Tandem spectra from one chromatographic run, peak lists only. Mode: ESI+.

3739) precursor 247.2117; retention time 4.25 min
60.082 [89]
70.070 [18]
104.109 [999]
105.112 [18]
106.121 [27]
112.089 [18]

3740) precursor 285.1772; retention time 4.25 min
41.039 [125]
69.955 [250]
86.100 [999]
93.057 [125]
97.095 [125]
98.976 [125]
104.109 [785]
108.964 [125]
124.064 [250]
126.060 [125]
126.168 [125]
130.997 [125]
136.044 [125]
137.047 [250]
138.054 [125]
152.064 [375]
153.067 [624]
154.073 [624]
165.050 [250]
170.056 [624]
186.079 [250]
222.140 [250]

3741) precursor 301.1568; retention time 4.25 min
56.966 [171]
72.960 [36]
81.998 [14]
83.977 [56]
84.961 [30]
86.099 [141]
94.001 [18]
108.017 [57]
111.014 [29]
124.046 [71]
132.106 [18]
140.048 [89]
142.062 [23]
152.043 [23]
153.029 [159]
170.054 [999]
171.040 [18]
179.061 [23]
188.064 [115]
226.015 [18]
283.145 [32]
301.156 [52]

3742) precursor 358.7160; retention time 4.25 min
56.965 [112]
86.099 [248]
108.012 [56]
132.106 [292]
140.073 [84]
153.029 [84]
162.065 [56]
170.051 [999]
171.038 [56]
186.054 [56]
188.062 [112]
240.055 [56]
253.138 [56]
258.072 [387]
284.129 [56]
285.182 [56]
301.154 [355]
311.157 [56]
319.163 [84]
323.124 [56]
341.151 [56]
350.134 [56]

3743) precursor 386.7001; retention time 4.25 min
43.934 [333]
51.983 [333]
54.041 [333]
86.103 [333]
111.084 [333]
141.081 [333]
162.048 [333]
170.056 [333]
171.794 [333]
182.094 [333]
188.057 [333]
194.933 [333]
212.099 [333]
219.019 [333]
223.958 [666]
234.053 [333]
255.910 [333]
258.081 [333]
263.953 [333]
291.082 [333]
321.114 [999]
323.119 [666]

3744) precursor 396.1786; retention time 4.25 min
76.969 [333]
86.097 [666]
131.079 [333]
163.868 [333]
175.169 [333]
189.937 [333]
192.976 [333]
195.084 [333]
200.980 [333]
204.039 [666]
205.044 [333]
237.014 [333]
247.064 [333]
253.138 [333]
265.007 [333]
266.106 [333]
270.057 [999]
314.081 [333]
318.917 [333]
329.024 [333]
330.096 [333]
333.126 [333]

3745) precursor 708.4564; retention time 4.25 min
69.040 [333]
101.056 [333]
126.049 [333]
130.891 [333]
140.065 [333]
144.916 [333]
203.805 [333]
220.017 [333]
239.272 [333]
261.016 [333]
314.116 [333]
321.182 [333]
365.335 [333]
369.299 [333]
374.919 [333]
404.078 [666]
476.391 [666]
562.367 [999]
577.228 [666]
579.421 [999]
633.414 [666]
708.461 [999]

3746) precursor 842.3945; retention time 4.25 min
140.083 [401]
233.820 [201]
242.084 [201]
257.154 [201]
299.987 [201]
355.312 [201]
360.097 [201]
373.943 [201]
428.256 [201]
434.359 [201]
476.369 [201]
520.049 [201]
528.267 [201]
536.630 [201]
546.806 [201]
560.136 [201]
561.411 [201]
562.370 [201]
569.096 [201]
574.584 [201]
708.458 [401]
711.299 [999]

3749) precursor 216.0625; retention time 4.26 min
41.063 [13]
42.036 [26]
55.047 [13]
56.050 [26]
56.966 [26]
57.893 [13]
58.067 [999]
59.075 [186]
60.071 [13]
66.945 [13]
69.073 [13]
84.996 [26]
86.099 [52]
98.977 [463]
100.077 [26]
113.012 [26]
118.090 [158]
142.021 [26]
157.048 [39]
170.095 [39]
172.071 [79]
216.062 [39]

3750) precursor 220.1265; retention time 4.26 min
41.040 [78]
43.018 [305]
45.034 [74]
57.071 [196]
59.050 [189]
67.056 [238]
69.071 [123]
70.031 [223]
72.046 [627]
73.031 [96]
74.024 [48]
85.066 [306]
90.058 [999]
95.052 [225]
96.082 [67]
98.026 [591]
100.041 [52]
103.076 [88]
113.061 [90]
116.038 [68]
124.079 [559]
142.089 [135]

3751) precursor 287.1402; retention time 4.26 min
43.021 [83]
56.966 [124]
57.072 [83]
59.052 [83]
67.059 [124]
69.074 [83]
70.027 [124]
72.048 [283]
73.031 [124]
81.060 [83]
83.050 [124]
85.069 [165]
90.058 [999]
95.052 [207]
98.023 [459]
98.977 [83]
103.081 [124]
113.061 [124]
124.078 [689]
142.088 [124]
174.047 [165]
184.102 [165]

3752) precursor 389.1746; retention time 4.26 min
101.066 [18]
128.005 [82]
129.058 [18]
156.002 [18]
183.993 [18]
200.064 [120]
210.051 [27]
240.077 [36]
257.301 [18]
258.075 [999]
276.097 [27]
329.052 [18]

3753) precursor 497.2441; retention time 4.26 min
120.082 [999]
130.051 [80]
156.037 [80]
159.083 [80]
185.102 [214]
186.096 [80]
203.111 [120]
208.011 [80]
221.136 [120]
231.118 [80]
249.132 [120]
258.077 [430]
259.117 [334]
276.095 [80]
277.135 [120]
332.173 [120]
350.186 [160]
360.166 [120]
378.175 [120]
456.232 [120]
461.216 [221]
479.223 [160]

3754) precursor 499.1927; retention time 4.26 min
77.913 [132]
120.086 [263]
128.076 [132]
140.074 [132]
151.043 [132]
171.905 [132]
174.040 [132]
194.994 [132]
203.109 [132]
221.117 [132]
222.125 [132]
249.134 [263]
250.138 [132]
280.058 [263]
294.139 [263]
307.242 [263]
351.092 [263]
369.113 [395]
433.686 [263]
451.158 [395]
463.153 [263]
481.160 [999]

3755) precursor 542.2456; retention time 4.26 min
214.153 [41]
280.957 [41]
281.093 [41]
290.736 [41]
309.065 [41]
320.366 [41]
328.309 [41]
358.174 [41]
362.190 [41]
363.127 [123]
376.096 [41]
393.144 [41]
401.363 [41]
409.873 [41]
410.118 [41]
411.146 [999]
411.292 [41]
429.141 [123]
444.816 [41]
446.688 [41]
499.197 [82]
542.247 [165]

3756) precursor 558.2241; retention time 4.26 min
379.105 [39]
397.111 [30]
411.143 [49]
425.811 [20]
427.125 [999]
445.136 [30]
540.204 [30]
542.244 [20]

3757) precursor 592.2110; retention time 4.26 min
72.003 [38]
140.074 [38]
179.185 [38]
183.123 [38]
260.156 [38]
299.157 [38]
357.669 [38]
371.076 [38]
410.115 [38]
413.089 [38]
427.123 [634]
444.102 [38]
445.124 [75]
461.111 [999]
470.199 [38]
479.121 [75]
487.367 [38]
487.569 [38]
492.665 [38]
493.189 [38]
506.119 [38]
558.229 [75]

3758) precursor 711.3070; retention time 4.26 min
55.981 [65]
146.176 [32]
148.929 [32]
154.894 [32]
163.213 [32]
176.072 [32]
188.053 [32]
201.801 [32]
211.073 [32]
252.964 [32]
264.088 [32]
317.991 [32]
345.356 [32]
347.069 [32]
355.691 [32]
427.114 [97]
461.108 [130]
499.178 [65]
505.174 [65]
551.509 [65]
579.191 [65]
580.200 [999]

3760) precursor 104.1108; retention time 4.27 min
42.036 [12]
43.021 [12]
44.051 [312]
45.037 [280]
58.068 [727]
59.076 [64]
60.084 [999]
104.112 [85]

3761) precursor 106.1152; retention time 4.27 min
44.050 [119]
45.033 [52]
46.038 [27]
47.041 [30]
56.052 [19]
58.067 [999]
59.076 [46]
60.083 [779]
61.087 [24]
62.092 [14]
104.111 [197]
106.112 [14]

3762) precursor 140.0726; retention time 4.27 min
54.986 [748]
56.966 [48]
71.954 [389]
81.057 [19]
96.080 [29]
98.978 [999]
116.990 [19]

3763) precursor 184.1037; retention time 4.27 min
43.023 [24]
44.983 [24]
54.991 [24]
55.946 [24]
62.885 [24]
67.056 [73]
69.074 [24]
71.954 [73]
74.952 [24]
80.035 [24]
83.000 [999]
84.997 [73]
86.096 [49]
95.053 [73]
96.081 [73]
98.976 [172]
101.011 [325]
101.952 [122]
103.007 [49]
111.007 [586]
112.006 [49]
124.081 [201]

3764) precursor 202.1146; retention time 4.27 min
41.039 [82]
43.018 [82]
55.020 [82]
67.055 [123]
70.028 [123]
72.049 [82]
73.029 [164]
83.001 [255]
86.099 [82]
91.057 [123]
98.023 [123]
98.980 [82]
100.983 [164]
102.970 [82]
108.055 [82]
113.061 [82]
118.068 [781]
119.076 [999]
124.083 [82]
139.016 [123]
143.009 [123]
156.044 [918]

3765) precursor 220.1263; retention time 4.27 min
43.018 [276]
45.034 [95]
57.071 [209]
59.051 [134]
67.056 [165]
69.070 [138]
70.030 [284]
72.046 [585]
73.031 [88]
83.053 [39]
85.068 [260]
86.097 [46]
90.058 [999]
95.051 [215]
96.082 [75]
98.026 [477]
103.079 [67]
113.063 [100]
116.038 [51]
124.081 [469]
142.091 [119]
184.102 [47]

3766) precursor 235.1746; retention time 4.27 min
43.019 [30]
55.055 [46]
56.965 [61]
57.073 [61]
58.066 [30]
59.051 [46]
67.059 [46]
69.074 [30]
70.031 [76]
72.047 [246]
73.030 [30]
85.068 [61]
86.101 [30]
90.058 [354]
95.053 [46]
96.085 [46]
98.029 [104]
118.089 [999]
124.079 [184]
142.088 [61]
184.096 [61]
202.115 [46]

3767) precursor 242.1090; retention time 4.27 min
50.037 [37]
54.987 [37]
55.961 [37]
56.967 [37]
66.922 [75]
67.942 [37]
71.956 [75]
97.052 [75]
98.978 [999]
99.980 [243]
100.956 [37]
102.954 [37]
111.007 [37]
112.041 [75]
118.087 [112]
124.037 [37]
140.038 [37]
141.046 [75]
152.033 [37]
156.021 [37]
170.054 [75]
242.108 [187]

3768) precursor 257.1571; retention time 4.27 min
41.041 [22]
54.986 [43]
56.966 [22]
58.066 [43]
71.954 [43]
74.100 [22]
81.057 [22]
82.994 [22]
84.997 [22]
86.097 [43]
93.943 [22]
96.082 [239]
98.979 [588]
100.081 [22]
112.998 [43]
140.073 [999]
142.023 [43]
154.938 [65]
170.098 [43]
172.073 [65]
196.954 [43]
216.054 [109]

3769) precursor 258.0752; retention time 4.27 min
55.983 [31]
56.969 [16]
65.966 [16]
83.976 [120]
87.101 [31]
98.978 [999]
99.974 [31]
128.006 [646]
137.990 [78]
140.075 [62]
141.076 [47]
150.024 [31]
156.002 [170]
157.013 [31]
158.121 [31]
171.108 [31]
184.003 [31]
192.040 [31]
200.066 [95]
210.056 [108]
240.066 [31]
258.075 [62]

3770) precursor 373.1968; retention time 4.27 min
55.984 [36]
95.038 [36]
96.980 [36]
98.978 [108]
104.115 [72]
112.067 [36]
122.043 [36]
128.005 [144]
132.092 [36]
184.087 [417]
194.067 [72]
218.951 [72]
242.095 [999]
243.135 [108]
244.032 [72]
256.108 [72]
260.106 [72]
284.087 [72]
325.177 [108]
337.163 [72]
355.194 [72]
373.194 [144]

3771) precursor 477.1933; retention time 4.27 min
53.968 [26]
89.034 [26]
128.011 [51]
184.089 [102]
200.072 [51]
214.104 [26]
220.136 [26]
221.098 [26]
227.206 [26]
242.104 [51]
258.075 [771]
276.091 [51]
286.178 [51]
312.075 [51]
347.132 [102]
385.188 [77]
388.142 [77]
411.164 [51]
417.127 [51]
429.173 [77]
459.179 [317]
477.198 [999]

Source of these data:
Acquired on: ABI Sciex 6600 TripleTOF
Run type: pooled QC
Sample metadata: material: Breast cancer cells; treatment: quality control; sample source: MCF-7 cell
Dataset: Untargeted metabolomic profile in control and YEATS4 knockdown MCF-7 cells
